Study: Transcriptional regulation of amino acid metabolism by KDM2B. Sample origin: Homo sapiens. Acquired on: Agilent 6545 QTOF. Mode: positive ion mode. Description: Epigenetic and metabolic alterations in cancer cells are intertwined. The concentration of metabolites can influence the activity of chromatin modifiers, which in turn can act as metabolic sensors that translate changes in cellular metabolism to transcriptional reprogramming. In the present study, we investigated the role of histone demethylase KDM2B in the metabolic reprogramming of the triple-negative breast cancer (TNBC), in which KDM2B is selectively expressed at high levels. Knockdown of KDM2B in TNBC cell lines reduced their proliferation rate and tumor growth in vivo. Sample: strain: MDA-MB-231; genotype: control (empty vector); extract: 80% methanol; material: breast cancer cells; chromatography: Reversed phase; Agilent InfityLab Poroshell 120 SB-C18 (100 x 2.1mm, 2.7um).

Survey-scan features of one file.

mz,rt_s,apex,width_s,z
271.190,709,1.9e5,15,-
143.106,709,2.8e5,6,-
749.479,709,1.8e5,5,1
375.243,710,3.5e5,5,2
266.195,710,3.2e5,5,-
294.227,710,2.2e5,4,-
249.169,710,1.8e5,4,-
422.238,713,1.8e5,13,1
244.190,714,1.1e6,4,1
184.169,714,4.0e5,4,-
229.143,714,2.9e5,8,-
252.156,714,2.4e5,4,-
226.180,714,2.1e5,5,-
317.243,714,2.1e5,4,-
259.190,714,1.7e5,4,-
391.270,716,9.4e5,4,1
374.243,716,6.9e5,4,-
201.148,716,3.3e5,6,-
288.216,716,2.5e5,15,-
218.174,716,1.8e5,7,-
589.776,717,8.2e5,4,2
163.075,717,3.7e5,6,1
215.164,717,2.3e5,6,-
246.169,717,1.9e5,7,-
153.127,717,1.8e5,18,-
598.290,717,1.8e5,4,2
260.185,718,3.3e5,5,-
331.205,719,4.2e5,6,-
340.222,719,4.0e5,5,-
522.255,719,2.3e5,5,1
185.164,719,1.8e5,15,-
231.149,721,2.7e5,4,-
419.770,721,1.9e5,4,-
837.531,721,1.8e5,5,1
191.106,722,4.5e5,4,-
996.531,722,2.8e5,5,-
167.022,722,2.7e5,230,-
996.331,722,2.7e5,5,-
135.080,723,1.0e6,6,-
107.049,723,8.9e5,5,-
158.154,724,2.4e5,3,-
214.179,724,1.1e6,6,1
253.106,724,9.0e5,5,1
213.196,724,3.7e5,8,-
259.237,724,3.0e5,5,-
239.127,725,5.8e5,15,1
822.801,725,4.1e5,4,3
284.185,725,3.6e5,8,-
181.038,726,5.6e5,247,-
614.563,726,1.8e5,6,-
197.165,727,1.4e6,6,1
158.012,727,9.5e5,320,-
483.220,727,4.6e5,4,1
153.091,727,1.6e5,9,-
278.195,728,1.8e5,6,-
261.169,728,1.7e5,4,-
306.191,729,4.8e5,5,1
334.221,729,2.4e5,6,1
289.164,729,1.6e5,4,-
223.096,729,1.2e6,5,1
716.456,729,2.8e5,4,1
276.180,729,2.3e5,13,-
217.122,729,2.2e5,4,-
288.195,729,2.1e5,13,-
203.127,731,2.2e5,6,-
157.122,731,5.2e5,5,-
139.112,731,4.4e5,7,1
251.138,731,2.9e5,5,1
261.253,733,1.0e6,4,-
198.185,733,3.7e5,4,-
192.138,734,1.3e6,4,1
236.221,734,9.1e5,4,-
288.216,734,6.0e5,5,1
257.174,734,5.4e5,5,-
243.159,734,4.3e5,5,-
186.221,734,3.6e5,6,-
208.191,734,3.1e5,5,-
260.185,734,2.7e5,6,-
274.201,735,3.5e5,6,-
302.232,735,1.5e5,6,-
183.149,736,4.7e5,6,1
384.296,736,2.4e5,10,1
229.143,736,1.8e5,8,-
270.217,736,1.7e5,7,-
127.039,737,2.1e5,67,-
266.138,737,1.6e5,5,-
181.049,738,1.3e6,4,-
163.039,738,1.1e6,4,-
118.086,738,7.3e5,718,-
235.169,738,1.9e5,58,-
776.419,738,1.8e5,4,2
202.216,738,7.1e5,5,-
233.117,739,3.5e5,5,-
296.186,739,3.0e5,5,-
203.106,739,1.9e5,4,-
271.237,739,1.8e5,6,-
213.196,741,1.3e6,5,-
234.170,741,1.1e6,5,-
245.174,741,8.4e5,5,-
217.143,741,4.6e5,5,-
231.159,741,4.2e5,5,-
326.159,741,4.3e5,5,-
290.196,741,2.7e5,8,-
354.190,741,1.8e5,5,1
169.122,742,5.5e5,7,-
151.111,742,2.0e5,16,-
275.232,742,1.7e5,6,-
420.129,743,5.1e5,4,1
262.237,743,5.0e5,4,1
134.996,743,3.2e5,18,-
257.222,746,4.3e5,4,-
533.326,746,4.3e5,5,1
197.165,747,1.2e6,6,1
475.207,748,1.3e6,11,1
718.904,748,6.7e5,4,2
492.233,748,6.2e5,11,1
520.266,748,5.0e5,11,1
273.075,748,1.9e5,4,-
179.063,748,9.9e5,92,-
260.222,748,4.4e5,5,1
229.179,748,3.6e5,6,-
249.148,748,3.5e5,6,1
135.080,748,3.3e5,8,-
151.148,748,3.0e5,5,-
215.164,749,2.8e5,11,-
277.248,751,6.3e5,4,-
184.169,751,2.0e5,5,-
324.191,752,6.5e5,4,1
352.223,752,3.5e5,4,1
307.165,752,3.4e5,3,1
176.093,752,1.6e5,87,-
228.195,753,3.3e5,6,-
134.996,753,3.2e5,12,-
384.247,753,1.7e5,4,2
125.986,754,3.8e5,315,-
332.224,754,3.5e5,4,2
298.201,754,3.1e5,5,-
252.159,754,1.7e5,5,-
195.101,755,7.7e5,5,1
183.138,755,6.0e5,6,-
420.319,755,3.8e5,44,1
169.086,755,2.0e5,22,-
213.159,755,1.6e5,13,-
151.111,755,1.6e5,18,-
436.254,755,2.3e5,6,1
211.169,755,1.9e5,18,-
323.159,757,4.8e5,5,1
340.186,757,2.4e5,5,-
368.217,757,1.9e5,5,-
153.127,758,2.5e5,48,-
228.232,758,2.1e5,4,-
466.200,758,1.8e5,4,-
133.101,759,1.5e6,56,-
127.039,759,2.0e5,64,-
419.315,760,1.4e6,44,-
253.107,760,2.9e5,6,1
283.153,760,2.1e5,6,-
265.104,761,5.3e5,6,1
249.148,761,3.4e5,6,1
288.195,761,2.1e5,32,-
163.133,761,1.9e5,22,-
225.196,762,4.1e5,4,-
185.153,762,2.6e5,46,-
381.243,763,9.7e5,4,2
430.261,763,4.2e5,5,2
441.798,763,3.6e5,4,2
399.129,763,2.8e5,50,-
793.506,763,1.7e5,5,1
94.065,764,2.1e5,233,-
300.216,765,1.3e6,4,1
298.164,765,2.3e5,5,-
270.206,765,1.8e5,5,-
195.138,765,1.7e5,12,-
508.193,767,2.6e5,10,1
315.300,768,7.0e5,3,-
180.135,768,2.5e5,3,-
201.196,768,2.2e5,5,-
316.247,768,1.7e5,3,-
290.196,768,1.6e5,8,-
231.158,769,1.8e5,5,-
104.107,770,5.1e5,40,-
217.143,770,1.6e5,6,-
211.180,771,9.8e5,8,1
419.315,771,1.3e6,8,-
200.164,771,5.1e5,6,-
436.433,771,4.9e5,232,-
97.065,771,2.6e5,411,-
414.212,771,2.6e5,3,-
479.358,771,2.5e5,4,-
500.185,771,2.1e5,4,-
398.878,772,3.1e5,53,-
107.086,772,1.5e5,15,-
180.174,773,1.5e6,5,-
331.258,773,1.5e6,5,1
317.279,773,1.0e6,5,1
181.158,773,6.7e5,5,1
163.148,773,6.7e5,5,1
303.264,773,2.8e5,5,-
138.127,773,2.4e5,4,-
173.132,773,2.2e5,5,-
328.142,773,2.0e5,5,-
339.135,773,1.8e5,4,-
282.146,773,1.7e5,5,-
287.232,774,1.5e6,5,1
330.136,774,4.6e5,5,1
275.232,774,3.8e5,6,-
209.153,774,3.1e5,7,1
124.112,774,2.6e5,5,-
121.101,774,2.4e5,8,-
314.163,774,2.0e5,4,-
208.169,774,1.9e5,3,-
298.109,774,1.6e5,3,-
232.190,774,3.7e5,16,-
343.295,774,1.7e5,5,-
283.263,774,1.7e5,254,-
201.148,774,1.7e5,8,-
169.122,775,2.3e5,9,-
205.122,776,1.9e5,6,-
349.211,776,1.0e6,4,1
113.096,776,4.2e5,4,-
330.263,776,1.8e5,15,-
223.132,777,3.9e5,4,-
191.106,777,2.1e5,4,-
225.184,777,1.8e5,6,-
105.072,778,7.8e5,83,-
103.131,778,7.3e5,105,-
195.114,778,5.2e5,7,-
302.232,778,3.9e5,15,-
151.111,778,1.6e5,29,-
823.514,779,5.4e5,4,1
328.211,779,1.9e5,5,-
150.015,779,1.7e5,106,-
706.439,779,1.6e5,4,-
366.238,780,4.1e5,3,2
438.246,780,2.2e5,5,-
131.010,780,2.0e5,134,-
859.511,780,2.0e5,5,-
260.221,780,1.8e5,16,-
399.379,780,1.7e5,41,-
679.435,780,2.5e5,5,-
197.164,781,9.9e5,8,-
215.164,781,3.9e5,12,-
434.274,781,3.5e5,6,2
89.116,781,2.4e5,34,-
441.272,781,1.7e5,6,-
320.206,782,3.3e5,6,-
303.180,782,1.6e5,5,-
867.539,782,1.6e5,4,-
163.111,783,3.2e5,5,-
283.201,783,3.8e5,4,-
193.158,783,2.0e5,6,-
275.184,783,1.6e5,4,-
305.279,784,7.9e5,5,1
243.195,784,5.4e5,6,-
203.106,784,2.8e5,6,-
251.733,784,2.6e5,4,2
257.222,785,4.6e5,5,-
318.227,785,1.8e5,14,-
265.142,785,1.7e5,4,-
270.205,785,4.5e5,4,-
236.200,785,2.4e5,5,-
127.073,785,1.8e5,7,-
219.174,786,4.7e5,5,1
526.256,786,1.8e5,5,-
253.179,786,1.7e5,28,-
163.133,786,1.7e5,5,-
853.526,787,1.9e5,4,1
267.267,787,1.8e5,28,-
616.478,789,1.6e5,7,-
310.164,790,3.5e5,5,-
713.451,790,2.7e5,6,2
407.301,790,1.2e6,6,-
826.579,790,1.1e6,5,1
435.331,790,8.4e5,6,-
437.311,790,7.7e5,6,1
773.493,790,6.2e5,4,1
1171.820,790,3.4e5,3,1
223.619,790,3.2e5,5,-
982.982,790,2.9e5,5,-
460.212,790,2.8e5,5,-
114.055,790,2.8e5,8,-
476.183,790,2.6e5,5,-
824.600,790,2.5e5,4,-
794.551,790,2.1e5,6,-
414.214,790,1.9e5,5,-
291.192,791,5.5e5,6,-
475.364,791,5.2e5,7,1
182.985,791,4.2e5,434,-
361.232,791,3.1e5,6,-
166.985,791,2.6e5,6,-
447.333,791,2.5e5,6,-
437.436,791,1.7e5,255,-
271.190,792,4.2e5,6,-
257.174,792,3.3e5,5,-
177.007,792,1.8e5,98,-
503.201,792,1.7e5,8,-
706.441,793,5.5e5,4,2
230.211,793,2.5e5,5,-
302.231,794,4.4e5,6,1
229.179,794,1.6e5,8,-
177.127,794,4.0e5,5,-
304.211,794,2.0e5,8,-
239.163,795,1.6e5,11,-
212.183,796,2.4e5,7,-
219.159,796,1.0e6,5,1
236.185,796,6.6e5,5,-
264.216,796,3.0e5,5,-
230.174,796,2.3e5,6,-
185.153,796,2.1e5,60,-
111.081,796,2.0e5,55,-
165.986,796,1.8e5,9,-
442.336,796,1.7e5,11,-
173.153,796,1.5e5,5,-
335.090,797,8.2e5,4,1
195.138,797,3.8e5,6,1
167.143,797,2.3e5,8,-
258.206,797,1.8e5,16,-
227.164,797,1.8e5,3,-
213.148,798,2.8e5,13,-
309.180,798,2.4e5,4,-
398.877,798,2.3e5,35,-
253.140,798,1.8e5,3,-
234.170,798,1.7e5,4,-
248.185,799,1.4e6,4,1
259.189,799,1.4e6,4,1
231.159,799,7.0e5,4,-
217.143,799,2.9e5,6,-
338.195,799,1.6e5,5,-
325.200,799,1.6e5,22,-
343.187,799,3.5e5,5,-
321.274,800,1.6e5,5,-
350.101,801,1.2e6,4,1
331.002,801,3.1e5,8,-
242.211,801,3.1e5,5,-
287.221,801,2.1e5,27,-
269.210,801,1.9e5,13,-
327.007,801,1.1e6,8,1
289.247,801,8.6e5,10,1
165.127,801,4.9e5,6,-
245.193,801,4.6e5,6,-
320.206,801,2.7e5,13,-
372.065,801,2.6e5,8,1
163.132,801,1.9e5,9,-
303.179,801,1.7e5,5,-
427.267,802,1.3e6,4,2
853.526,802,5.4e5,5,1
262.201,802,2.9e5,6,-
442.206,802,1.8e5,5,1
841.480,803,5.1e5,4,1
313.179,803,2.1e5,4,-
331.189,803,1.8e5,5,-
314.305,804,5.8e5,5,1
274.201,804,1.9e5,6,-
229.143,805,2.5e5,4,-
246.169,805,2.3e5,6,-
355.174,805,1.6e5,4,-
223.063,806,1.2e6,27,-
206.190,806,3.0e5,4,-
167.022,806,2.6e5,18,-
233.174,806,1.8e5,5,-
163.111,806,2.7e5,5,1
267.195,806,1.9e5,4,-
224.062,806,1.6e5,26,-
188.164,807,3.1e5,5,-
167.143,807,1.7e5,8,-
327.180,807,1.7e5,4,-
153.127,808,6.1e5,6,1
127.073,808,2.1e5,9,-
236.073,809,4.0e5,18,-
378.212,809,1.9e5,5,-
144.065,809,1.8e5,319,-
792.495,809,1.6e5,4,2
242.211,810,5.2e5,6,-
240.195,810,3.3e5,5,-
114.091,810,2.9e5,287,-
267.267,810,1.9e5,7,-
112.112,810,1.6e5,74,-
258.170,811,4.2e5,4,-
134.996,811,3.4e5,63,-
277.179,811,2.3e5,6,-
463.295,811,4.7e5,6,2
235.132,811,3.5e5,4,-
117.102,812,3.1e5,4,-
232.190,812,2.8e5,16,-
464.372,812,2.6e5,34,-
135.080,813,3.0e5,15,-
310.201,813,2.5e5,6,-
94.065,813,2.0e5,108,-
286.201,813,2.0e5,7,-
151.148,813,1.7e5,14,-
219.137,813,8.6e5,6,1
268.154,813,2.0e5,6,-
262.179,813,1.8e5,5,-
217.122,814,1.3e6,8,1
236.164,814,6.0e5,4,-
264.195,814,2.0e5,6,-
183.137,815,1.1e6,5,1
251.127,815,7.7e5,5,1
426.276,815,4.3e5,4,2
235.169,815,2.6e5,23,-
